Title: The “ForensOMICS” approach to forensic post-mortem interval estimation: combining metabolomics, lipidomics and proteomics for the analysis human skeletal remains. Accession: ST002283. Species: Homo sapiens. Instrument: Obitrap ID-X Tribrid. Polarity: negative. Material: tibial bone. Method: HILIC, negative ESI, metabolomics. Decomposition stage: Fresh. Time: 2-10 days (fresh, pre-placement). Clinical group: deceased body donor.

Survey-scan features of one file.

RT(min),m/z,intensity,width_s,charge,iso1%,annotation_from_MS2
1.49,544.311,2.6e5,7,1,38,
1.49,377.271,9.1e6,8,1,26,
1.49,658.397,3.4e5,7,1,38,
1.49,403.286,2.4e5,7,-,-,
1.51,394.261,8.3e5,8,1,22,
1.54,559.344,7.4e5,8,-,-,
1.54,412.121,4.9e5,7,-,-,
1.54,489.284,3.7e5,8,1,27,
1.57,367.242,1.1e6,8,1,25,
1.57,517.298,3.4e5,8,-,-,
1.59,560.347,3.0e5,8,-,-,
1.60,445.258,3.1e6,8,1,27,
1.63,477.360,2.6e5,4,1,36,
1.64,387.112,4.9e5,6,1,18,
1.64,695.242,3.0e5,4,-,-,
1.65,362.968,3.1e6,5,1,8,
1.65,394.974,7.5e5,4,-,-,
1.65,443.225,2.7e5,3,-,-,
1.66,412.964,4.9e6,5,1,9,
1.66,368.975,2.0e6,5,1,7,
1.66,536.234,3.1e5,7,1,28,C24H34N5O9-
1.67,369.226,2.8e5,5,1,25,
1.68,353.231,5.2e5,7,1,33,
1.68,444.971,2.7e5,5,-,-,
1.68,467.224,2.4e5,6,-,-,
1.69,462.961,1.2e6,5,1,10,
1.69,368.081,2.6e5,6,-,-,
1.70,418.972,2.6e5,4,-,-,
1.71,476.977,3.1e5,6,-,-,
1.71,803.068,2.7e5,5,1,37,
1.72,534.982,3.1e5,5,-,-,
1.72,373.171,2.6e5,8,-,-,
1.72,371.192,2.5e5,5,-,-,
1.73,666.057,6.7e6,8,1,46,
1.73,664.063,3.5e5,7,1,36,
1.73,355.197,2.5e5,8,-,-,
1.76,371.278,5.1e5,8,1,31,
1.76,644.009,3.9e5,9,1,44,
1.76,449.273,3.2e5,10,1,31,C22H41O9-
1.76,421.278,2.8e5,11,1,22,
